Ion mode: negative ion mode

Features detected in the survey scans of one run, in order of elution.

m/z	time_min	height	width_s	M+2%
216.820	8.89	4.1e0	6	-
137.009	8.91	1.6e1	10	-
140.902	8.91	1.3e1	17	-
163.890	8.93	1.0e1	10	-
134.893	8.94	1.5e1	4	-
250.938	8.94	1.2e1	12	-
180.837	8.94	7.3e0	7	-
179.869	8.94	7.1e0	11	-
103.919	8.96	1.0e1	15	-
113.927	8.96	5.1e0	12	-
104.929	8.98	5.1e0	6	-
142.893	9.00	1.7e1	16	-
101.968	9.00	8.1e0	18	-
158.892	9.03	2.6e1	39	-
316.752	9.05	6.1e0	11	-
496.731	9.05	6.1e0	12	-
258.819	9.05	6.1e0	9	-
134.897	9.05	5.8e0	6	-
123.906	9.05	5.1e0	9	-
485.267	9.06	3.0e0	7	-
178.847	9.08	1.4e1	9	-
340.842	9.08	6.1e0	5	-
246.936	9.10	7.1e0	24	-
184.895	9.10	4.7e0	6	-
559.299	9.11	1.0e1	8	-
198.890	9.11	8.1e0	9	-
250.943	9.11	7.1e0	11	-
201.893	9.11	7.1e0	6	-
117.930	9.13	1.4e1	17	-
368.985	9.13	5.1e0	7	-
236.103	9.15	2.6e1	18	-
145.896	9.15	1.1e1	12	-
401.806	9.15	1.0e1	12	-
143.896	9.17	1.7e1	13	-
188.887	9.18	1.2e1	3	-
220.832	9.18	4.6e0	9	-
118.926	9.20	1.0e1	15	-
102.930	9.20	5.1e0	10	-
216.819	9.22	5.0e0	9	-
293.177	9.23	2.3e1	8	-
